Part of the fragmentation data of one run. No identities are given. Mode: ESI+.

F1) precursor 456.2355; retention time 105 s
{84.0788, 42}
{126.0889, 28}
{127.0864, 12}
{129.1012, 25}
{167.0814, 13}
{187.1104, 12}
{210.1125, 14}
{215.1415, 36}
{227.1379, 20}
{229.1336, 42}
{230.1131, 14}
{275.1081, 13}
{275.1384, 100}
{336.1922, 20}

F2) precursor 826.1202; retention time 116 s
{146.0585, 3}
{188.0701, 32}
{189.0747, 7}
{205.0977, 12}
{539.9992, 3}
{622.0292, 100}
{623.0297, 15}

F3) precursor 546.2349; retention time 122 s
{129.1012, 3}
{185.0907, 3}
{203.1018, 100}
{204.1044, 7}
{217.0773, 7}
{226.1597, 4}
{227.0648, 8}
{245.0785, 35}
{246.0847, 5}
{302.1723, 6}
{326.1406, 6}
{344.1509, 12}
{373.1672, 3}
{374.1865, 3}

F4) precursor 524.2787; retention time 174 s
{98.0587, 7}
{120.0795, 9}
{171.1493, 100}
{172.1522, 18}
{199.1416, 29}
{217.1319, 11}
{245.1231, 17}
{376.6830, 61}
{377.1864, 18}
{425.2100, 97}
{425.7107, 42}
{426.2168, 14}
{508.2373, 20}
{509.2404, 8}

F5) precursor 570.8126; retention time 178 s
{116.0694, 41}
{120.0819, 46}
{129.1008, 23}
{136.0747, 52}
{155.0810, 19}
{198.1268, 19}
{226.1187, 41}
{229.1533, 100}
{326.2098, 84}
{340.1587, 44}
{341.1662, 42}
{441.2136, 47}
{453.2340, 22}
{525.2612, 27}

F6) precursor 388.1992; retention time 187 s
{171.1501, 100}
{177.1025, 33}
{197.1280, 17}
{297.1404, 32}
{300.0880, 14}
{311.1408, 25}
{320.1460, 21}
{345.6668, 23}
{359.6618, 29}
{360.6754, 18}
{361.6584, 18}
{368.6727, 32}
{369.1714, 29}
{384.6641, 23}

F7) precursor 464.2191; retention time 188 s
{86.0968, 12}
{107.0551, 3}
{120.0813, 4}
{136.0755, 14}
{333.1525, 4}
{358.1431, 13}
{358.6509, 11}
{392.1770, 3}
{407.1840, 4}
{407.6765, 100}
{408.1783, 41}
{408.6748, 6}
{441.2109, 4}
{464.2185, 16}

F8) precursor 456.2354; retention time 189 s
{87.0964, 8}
{119.0487, 8}
{136.0766, 100}
{183.1475, 7}
{224.1044, 6}
{227.0954, 7}
{229.1531, 10}
{235.1455, 49}
{307.1013, 7}
{325.6747, 9}
{326.1693, 15}
{393.1847, 9}
{439.1929, 9}
{456.2337, 9}

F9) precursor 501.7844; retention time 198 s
{86.0977, 22}
{127.0865, 25}
{136.0750, 27}
{183.1507, 22}
{185.1634, 54}
{213.1616, 38}
{217.1309, 50}
{229.1527, 100}
{230.1532, 25}
{245.1307, 30}
{261.1273, 22}
{286.1779, 45}
{383.2294, 71}
{399.2038, 35}

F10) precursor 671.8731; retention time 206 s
{169.1364, 30}
{197.1290, 78}
{199.1142, 14}
{212.1388, 11}
{227.1016, 14}
{296.1938, 100}
{297.2012, 22}
{344.1714, 21}
{383.2588, 12}
{395.2646, 21}
{417.2368, 18}
{474.7408, 32}
{498.4155, 11}
{671.8731, 26}

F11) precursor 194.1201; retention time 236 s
{78.0420, 9}
{99.0051, 9}
{107.0511, 30}
{108.0520, 10}
{124.0468, 10}
{127.0513, 10}
{135.0450, 100}
{136.0485, 16}
{143.0813, 9}
{147.0377, 9}
{148.9870, 9}
{152.0975, 18}
{179.0730, 10}
{194.1209, 23}

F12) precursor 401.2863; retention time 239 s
{86.0583, 11}
{151.9830, 12}
{172.9500, 11}
{176.9918, 11}
{191.0545, 16}
{214.9129, 11}
{229.1540, 12}
{249.0512, 14}
{278.9207, 10}
{282.8901, 19}
{290.8522, 11}
{299.0819, 17}
{328.4002, 11}
{401.2858, 100}

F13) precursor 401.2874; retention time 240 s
{110.0690, 16}
{119.0858, 9}
{133.9701, 12}
{165.1470, 9}
{186.9277, 9}
{203.0703, 9}
{216.1264, 10}
{232.9926, 9}
{239.9062, 11}
{285.0966, 10}
{326.3528, 10}
{334.9767, 11}
{356.8692, 10}
{401.2909, 100}

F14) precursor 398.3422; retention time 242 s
{98.0967, 11}
{115.9573, 7}
{123.1137, 7}
{131.0003, 9}
{137.0616, 7}
{210.1684, 7}
{210.9817, 9}
{281.0143, 8}
{290.1449, 10}
{293.3121, 7}
{313.0198, 7}
{316.8915, 9}
{327.9665, 7}
{398.3421, 100}

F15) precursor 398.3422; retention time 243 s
{80.9490, 9}
{115.9614, 10}
{220.9977, 10}
{225.1488, 9}
{240.9687, 9}
{246.8792, 12}
{287.8799, 11}
{292.9745, 14}
{315.8700, 9}
{326.1473, 9}
{355.8728, 10}
{372.1570, 9}
{373.9579, 9}
{398.3409, 100}

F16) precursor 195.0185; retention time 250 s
{100.0769, 10}
{107.0485, 64}
{123.0870, 7}
{135.0438, 100}
{136.0857, 6}
{137.9925, 8}
{149.1072, 8}
{150.9789, 7}
{151.9544, 8}
{154.9372, 8}
{155.0399, 7}
{170.9157, 10}
{190.9481, 6}
{190.9658, 6}

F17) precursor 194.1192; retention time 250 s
{79.0559, 12}
{107.0488, 49}
{109.9254, 20}
{112.9875, 6}
{118.0492, 14}
{134.9407, 7}
{135.0425, 100}
{136.9313, 8}
{140.9517, 7}
{146.9586, 11}
{148.9566, 11}
{172.9550, 8}
{174.9928, 8}
{194.1173, 17}

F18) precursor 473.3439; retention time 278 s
{99.9881, 10}
{156.8905, 12}
{173.0136, 11}
{173.9069, 11}
{180.8952, 11}
{183.1531, 11}
{200.9500, 9}
{236.9467, 9}
{247.0787, 10}
{251.0193, 9}
{274.9173, 9}
{416.9452, 11}
{426.0111, 9}
{473.3440, 100}

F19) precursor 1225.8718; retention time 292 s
{355.2635, 43}
{356.2667, 11}
{373.2740, 100}
{374.2776, 26}
{375.2807, 4}
{391.2847, 8}
{392.2882, 2}
{781.5623, 3}
{799.5724, 10}
{800.5762, 5}
{817.5832, 33}
{818.5867, 17}
{819.5905, 5}

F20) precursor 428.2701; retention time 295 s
{159.1171, 5}
{199.1495, 3}
{213.1629, 4}
{215.1798, 3}
{227.1421, 4}
{227.1788, 3}
{245.1553, 5}
{319.2437, 3}
{337.2547, 4}
{355.2630, 100}
{356.2662, 31}
{357.2663, 3}
{373.2765, 4}
{411.2203, 3}

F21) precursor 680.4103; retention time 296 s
{337.2519, 6}
{355.2628, 100}
{356.2651, 37}
{373.2725, 54}
{374.2774, 16}
{401.2650, 7}
{437.2642, 11}
{447.2392, 8}
{465.2533, 23}
{466.2481, 8}
{623.9071, 7}
{623.9554, 5}
{632.4268, 15}
{652.3971, 8}

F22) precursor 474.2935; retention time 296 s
{245.1407, 6}
{261.1875, 6}
{355.2634, 54}
{356.2668, 26}
{377.2329, 6}
{417.2365, 8}
{429.2285, 8}
{431.2768, 100}
{432.2793, 18}
{433.2852, 5}
{437.2448, 12}
{447.2428, 37}
{465.2500, 63}
{466.2577, 17}

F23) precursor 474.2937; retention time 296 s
{252.1372, 5}
{355.2627, 76}
{356.2689, 20}
{373.2732, 13}
{410.2593, 6}
{417.2373, 5}
{431.2748, 100}
{432.2816, 22}
{433.2807, 5}
{447.2451, 38}
{448.2463, 12}
{449.2895, 20}
{465.2534, 61}
{466.2542, 19}

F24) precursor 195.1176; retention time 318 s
{100.0739, 7}
{101.9510, 9}
{107.0470, 46}
{108.0520, 13}
{122.0685, 7}
{124.1146, 14}
{131.0016, 8}
{134.9397, 7}
{135.0439, 100}
{142.0316, 8}
{145.9770, 9}
{147.0542, 6}
{160.9226, 9}
{169.1364, 12}

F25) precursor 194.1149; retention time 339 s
{79.0517, 7}
{85.0790, 10}
{95.0502, 13}
{97.9917, 6}
{107.0486, 45}
{124.1102, 6}
{135.0453, 100}
{136.0468, 7}
{158.9695, 7}
{169.1355, 7}
{174.0425, 7}
{177.1294, 7}
{182.0814, 6}
{194.1157, 9}

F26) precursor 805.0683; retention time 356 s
{357.2792, 4}
{415.2821, 100}
{416.2857, 21}
{417.2888, 2}
{433.2924, 17}
{434.2964, 4}
{608.4201, 4}
{608.9227, 3}

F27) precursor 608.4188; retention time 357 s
{215.1785, 4}
{247.1727, 3}
{339.2659, 5}
{357.2785, 100}
{358.2814, 27}
{359.2812, 4}
{403.2703, 4}
{412.2738, 5}
{431.2482, 16}
{432.2518, 5}
{449.2580, 23}
{450.2598, 6}
{467.2708, 14}
{608.4175, 4}

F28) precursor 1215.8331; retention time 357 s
{431.2540, 6}
{437.2629, 5}
{823.5401, 100}
{824.5419, 52}
{825.5468, 14}
{826.5471, 2}
{829.5569, 14}
{830.5582, 3}

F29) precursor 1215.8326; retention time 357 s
{431.2549, 5}
{437.2639, 10}
{823.5388, 100}
{824.5425, 48}
{825.5438, 13}
{826.5461, 4}
{829.5581, 14}
{830.5612, 4}

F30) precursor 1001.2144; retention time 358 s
{357.2803, 19}
{358.2853, 6}
{599.4161, 6}
{599.9161, 5}
{600.4197, 3}
{608.4194, 100}
{608.9222, 84}
{609.4235, 29}
{609.9260, 10}
{610.4233, 8}
{610.9297, 2}
{806.5373, 2}
{823.5358, 9}
{824.5436, 3}

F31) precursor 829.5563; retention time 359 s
{357.2749, 6}
{415.2846, 6}
{437.1977, 16}
{437.2637, 100}
{438.1962, 6}
{438.2724, 18}
{439.2019, 6}
{439.2662, 3}
{440.2767, 2}
{633.9036, 4}
{757.4969, 2}
{758.5086, 4}
{825.5357, 3}
{829.5505, 28}

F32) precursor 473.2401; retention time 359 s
{80.9490, 28}
{82.9437, 16}
{140.0687, 10}
{275.2122, 11}
{395.2257, 31}
{413.2379, 37}
{415.2778, 53}
{416.2902, 28}
{431.2509, 47}
{432.2438, 17}
{433.2924, 25}
{437.2659, 50}
{449.2592, 100}
{450.2658, 25}

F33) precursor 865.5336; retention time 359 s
{80.9480, 17}
{82.9479, 8}
{190.0668, 6}
{201.1636, 7}
{437.2686, 34}
{438.2674, 8}
{455.2745, 7}
{473.2425, 100}
{474.2400, 16}
{475.2452, 18}
{476.2421, 16}
{557.1912, 6}
{668.5566, 8}
{825.5667, 7}

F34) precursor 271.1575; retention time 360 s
{106.0842, 23}
{118.0829, 25}
{155.1052, 22}
{157.1215, 32}
{186.2204, 100}
{187.2276, 27}
{192.9394, 29}
{209.0645, 24}
{229.1497, 25}
{243.1136, 19}
{253.0184, 17}
{253.0730, 31}
{254.2451, 23}
{256.2676, 37}

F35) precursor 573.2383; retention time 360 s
{115.0891, 13}
{419.2697, 12}
{437.2664, 100}
{438.2630, 39}
{450.2792, 16}
{485.2447, 14}
{505.2437, 21}
{519.3188, 10}
{529.1796, 10}
{532.9929, 13}
{542.1813, 13}
{549.1795, 12}
{551.1673, 10}
{553.1895, 12}

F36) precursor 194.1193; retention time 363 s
{84.9354, 6}
{100.9355, 7}
{107.0499, 46}
{110.0842, 4}
{118.0370, 7}
{118.9168, 5}
{133.0648, 4}
{134.0621, 7}
{135.0442, 100}
{141.9661, 6}
{147.0900, 5}
{163.0642, 6}
{187.9716, 8}
{194.1176, 14}

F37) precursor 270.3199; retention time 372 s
{95.0842, 28}
{103.1312, 33}
{105.0711, 30}
{132.9657, 60}
{142.0922, 36}
{144.9257, 30}
{176.8968, 27}
{184.2086, 69}
{186.2218, 100}
{187.2258, 36}
{195.0754, 18}
{224.9361, 28}
{250.9369, 31}
{254.2481, 24}

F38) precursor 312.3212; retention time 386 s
{83.0864, 10}
{107.9711, 9}
{138.0536, 8}
{180.1426, 8}
{224.9108, 10}
{227.1384, 9}
{251.0629, 9}
{312.3238, 100}

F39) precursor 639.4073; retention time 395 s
{95.0860, 12}
{135.0761, 8}
{158.9664, 14}
{184.8890, 7}
{226.9456, 8}
{254.9330, 7}
{361.0862, 8}
{389.8517, 9}
{411.0948, 8}
{435.2512, 7}
{456.8387, 8}
{463.7485, 8}
{635.1597, 9}
{639.4047, 100}

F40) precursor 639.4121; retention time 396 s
{82.9443, 6}
{158.9619, 6}
{176.0804, 7}
{222.8675, 6}
{246.1153, 8}
{246.9609, 6}
{283.8409, 6}
{298.1151, 7}
{351.0120, 7}
{378.9216, 8}
{429.1570, 6}
{569.0095, 8}
{637.4459, 7}
{639.4114, 100}

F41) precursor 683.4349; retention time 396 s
{90.9772, 9}
{128.9518, 6}
{171.0329, 8}
{173.0210, 7}
{200.9528, 8}
{238.9256, 8}
{257.1322, 9}
{312.8375, 8}
{371.1031, 6}
{388.8609, 6}
{414.7905, 7}
{478.0302, 7}
{619.8449, 7}
{683.4369, 100}

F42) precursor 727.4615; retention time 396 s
{90.9787, 11}
{128.9503, 10}
{200.9456, 10}
{226.9447, 10}
{238.9514, 16}
{320.8514, 14}
{322.8444, 15}
{327.8267, 13}
{388.9398, 13}
{389.9680, 19}
{413.2047, 11}
{686.4376, 20}
{724.4625, 11}
{727.4626, 100}

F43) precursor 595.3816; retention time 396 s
{184.8912, 21}
{205.1025, 10}
{213.1092, 12}
{236.1503, 7}
{252.8778, 18}
{259.1632, 11}
{263.2800, 8}
{337.2021, 7}
{353.1915, 11}
{362.8060, 7}
{394.8953, 7}
{409.1023, 12}
{562.8907, 13}
{595.3765, 100}

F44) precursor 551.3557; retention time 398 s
{122.9386, 8}
{128.9503, 7}
{148.1234, 8}
{199.0857, 8}
{229.1593, 10}
{232.9185, 8}
{316.8445, 7}
{340.1267, 10}
{345.1964, 7}
{345.3167, 9}
{425.1947, 9}
{465.2490, 7}
{545.6733, 7}
{551.3518, 100}

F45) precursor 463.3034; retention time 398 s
{90.9775, 22}
{109.0307, 9}
{139.1085, 11}
{160.0492, 8}
{223.8140, 9}
{224.2318, 5}
{311.0975, 6}
{374.8645, 8}
{377.2235, 8}
{389.2570, 10}
{420.2129, 9}
{428.7211, 9}
{460.3949, 6}
{463.3060, 100}

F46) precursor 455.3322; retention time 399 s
{177.1230, 4}
{182.8920, 3}
{184.8866, 21}
{185.8922, 7}
{200.1955, 9}
{226.8844, 3}
{252.8784, 4}
{275.0659, 5}
{283.1332, 3}
{332.1999, 4}
{371.1407, 4}
{371.1748, 3}
{437.2107, 4}
{455.3360, 100}

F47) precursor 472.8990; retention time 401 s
{105.0665, 20}
{128.9527, 19}
{130.9570, 14}
{151.0759, 17}
{170.0344, 17}
{170.1821, 15}
{179.0674, 23}
{200.9506, 100}
{244.1264, 19}
{287.1922, 15}
{336.9318, 17}
{338.9509, 21}
{403.2843, 20}
{471.3091, 29}

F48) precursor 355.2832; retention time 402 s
{77.0046, 9}
{82.9427, 5}
{90.9758, 6}
{99.0222, 5}
{129.0594, 6}
{147.1153, 5}
{169.1082, 7}
{175.1479, 11}
{212.1452, 6}
{218.9195, 7}
{239.1804, 6}
{261.1814, 6}
{264.0951, 7}
{355.2817, 100}

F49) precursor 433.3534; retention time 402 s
{90.9762, 100}
{102.9545, 6}
{128.9553, 7}
{158.9635, 56}
{184.8874, 18}
{225.0618, 8}
{226.9465, 18}
{252.8769, 14}
{275.1671, 6}
{311.2957, 7}
{393.1672, 6}
{414.2802, 6}
{430.3179, 16}
{431.3040, 8}

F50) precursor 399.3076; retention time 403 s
{120.9701, 5}
{131.0298, 7}
{156.1368, 5}
{178.0959, 7}
{184.8663, 5}
{191.0996, 5}
{197.1334, 7}
{296.2825, 5}
{330.2072, 5}
{383.2684, 10}
{396.2722, 5}
{397.1958, 8}
{397.2839, 7}
{399.3073, 100}

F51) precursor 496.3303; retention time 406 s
{80.9479, 10}
{83.0609, 18}
{90.9767, 58}
{136.1183, 11}
{155.0642, 12}
{156.9906, 10}
{158.9632, 61}
{166.9684, 10}
{218.1705, 15}
{226.9498, 90}
{227.9461, 10}
{316.1994, 12}
{494.2435, 27}
{496.3316, 100}

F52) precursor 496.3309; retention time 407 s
{84.0631, 7}
{90.9775, 65}
{158.9651, 84}
{226.8757, 7}
{226.9510, 39}
{227.9566, 8}
{294.9528, 9}
{327.2231, 8}
{357.1528, 14}
{358.1442, 9}
{381.9470, 8}
{493.2299, 12}
{494.2663, 10}
{496.3284, 100}

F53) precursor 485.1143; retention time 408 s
{90.9790, 22}
{138.0625, 16}
{158.9656, 41}
{181.0816, 16}
{193.0835, 19}
{212.0384, 20}
{221.0844, 19}
{228.2325, 21}
{256.2625, 16}
{259.1662, 18}
{286.0151, 22}
{287.1648, 20}
{437.2679, 54}
{485.1173, 100}

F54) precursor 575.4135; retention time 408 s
{80.9461, 6}
{99.0436, 9}
{158.9641, 10}
{197.0557, 6}
{200.9517, 17}
{242.9384, 9}
{261.1490, 6}
{303.1967, 6}
{307.1855, 6}
{374.2693, 6}
{380.4339, 7}
{437.2673, 10}
{573.4288, 7}
{575.4158, 100}

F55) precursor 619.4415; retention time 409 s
{274.9319, 12}
{292.9239, 14}
{311.9489, 16}
{331.9530, 14}
{333.9548, 13}
{393.9761, 19}
{413.9816, 14}
{415.9765, 18}
{455.9893, 40}
{475.9911, 25}
{477.9875, 64}
{540.0066, 100}
{558.0126, 30}
{619.4362, 32}

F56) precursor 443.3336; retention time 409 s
{128.9552, 8}
{167.0533, 7}
{184.8886, 18}
{224.8801, 7}
{240.9201, 8}
{262.8645, 8}
{281.0408, 9}
{324.9744, 8}
{343.0190, 7}
{400.1869, 7}
{404.2508, 9}
{423.2321, 11}
{441.2015, 9}
{443.3304, 100}

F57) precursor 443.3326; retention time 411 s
{83.0578, 5}
{104.9943, 4}
{128.9487, 14}
{169.1582, 4}
{184.8939, 4}
{226.9528, 5}
{242.9095, 6}
{262.8775, 7}
{275.1638, 5}
{332.9537, 4}
{385.2431, 4}
{402.2156, 4}
{425.2686, 4}
{443.3383, 100}

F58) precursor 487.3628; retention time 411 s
{83.0576, 7}
{88.0763, 8}
{90.9754, 20}
{91.0529, 12}
{110.0085, 7}
{213.0094, 8}
{226.8578, 12}
{226.9531, 18}
{228.2304, 9}
{284.2676, 7}
{305.1557, 8}
{438.2676, 10}
{485.1075, 8}
{487.3608, 100}

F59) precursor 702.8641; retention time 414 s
{158.9594, 8}
{176.1246, 9}
{176.9691, 7}
{200.9520, 7}
{226.9518, 100}
{294.9324, 10}
{315.1873, 9}
{362.9309, 25}
{364.9838, 6}
{366.9329, 7}
{371.1247, 10}
{374.9074, 8}
{430.9107, 18}
{681.4141, 12}

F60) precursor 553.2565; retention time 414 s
{91.0528, 4}
{121.0612, 5}
{140.0689, 5}
{216.9172, 5}
{226.9525, 7}
{229.0861, 5}
{267.0282, 4}
{312.3084, 6}
{437.2694, 5}
{523.1084, 4}
{550.6292, 100}
{551.3551, 6}
{551.6324, 49}
{553.2552, 94}

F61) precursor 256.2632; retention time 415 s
{88.0730, 9}
{102.0917, 18}
{118.0403, 10}
{147.0558, 9}
{162.0622, 9}
{173.0748, 10}
{175.9869, 12}
{179.9744, 7}
{212.1158, 8}
{217.1465, 7}
{254.1010, 8}
{256.2616, 100}

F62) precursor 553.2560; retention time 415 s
{90.9776, 5}
{128.9557, 4}
{216.9314, 4}
{224.0307, 3}
{283.2543, 3}
{298.3428, 7}
{300.3581, 3}
{343.1906, 3}
{419.1814, 8}
{437.2570, 4}
{481.2573, 3}
{550.6301, 45}
{551.6276, 21}
{553.2549, 100}

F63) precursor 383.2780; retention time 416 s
{97.1003, 7}
{151.0784, 6}
{175.0782, 5}
{221.9135, 5}
{253.8764, 5}
{315.1925, 6}
{341.3499, 6}
{381.2273, 7}
{383.2760, 100}

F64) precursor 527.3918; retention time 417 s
{103.0093, 2}
{158.9620, 6}
{184.8874, 13}
{189.0531, 3}
{233.1169, 3}
{250.8806, 3}
{254.9842, 2}
{283.2635, 7}
{320.8510, 2}
{326.9372, 3}
{417.1639, 3}
{457.3306, 5}
{525.8738, 3}
{527.3923, 100}

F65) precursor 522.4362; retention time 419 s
{130.9582, 28}
{182.8975, 28}
{184.8918, 100}
{212.9994, 32}
{252.8732, 31}
{259.1213, 31}
{263.1308, 39}
{291.1755, 39}
{298.3476, 30}
{301.2204, 32}
{388.7052, 34}
{461.2188, 32}
{477.2077, 30}
{520.5050, 34}

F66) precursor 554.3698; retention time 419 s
{128.9535, 12}
{147.1184, 7}
{158.9650, 22}
{184.8915, 12}
{200.8991, 10}
{216.9283, 10}
{217.0815, 8}
{219.0314, 8}
{226.9526, 7}
{415.0312, 8}
{550.6165, 10}
{551.6306, 52}
{552.6289, 10}
{554.3707, 100}

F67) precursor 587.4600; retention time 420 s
{83.0605, 100}
{90.9755, 9}
{182.9621, 5}
{244.8369, 6}
{247.0926, 5}
{249.1287, 5}
{286.9860, 5}
{420.2970, 5}
{437.2018, 7}
{506.1707, 5}
{560.8666, 5}
{568.3631, 7}
{585.4460, 12}
{587.4625, 6}

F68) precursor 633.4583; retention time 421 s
{90.9765, 35}
{158.9660, 53}
{216.9445, 9}
{226.8801, 22}
{226.9506, 100}
{259.1297, 9}
{424.7552, 8}
{437.2799, 9}
{495.2492, 9}
{525.2704, 8}
{575.4310, 9}
{576.4990, 8}
{630.4908, 9}
{633.4578, 59}

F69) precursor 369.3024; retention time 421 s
{101.0402, 6}
{155.1239, 9}
{161.1367, 11}
{166.0661, 13}
{184.8902, 26}
{185.8905, 5}
{188.0387, 8}
{225.0420, 6}
{283.2656, 10}
{291.0048, 8}
{324.3333, 8}
{367.3763, 6}
{369.3047, 100}

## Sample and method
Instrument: maXis
Run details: method: polar C18 reverse phase, positive ESI, maXis Q-ToF; time: 72 h anaerobic incubation; extract: methanol; run type: medium control
Project: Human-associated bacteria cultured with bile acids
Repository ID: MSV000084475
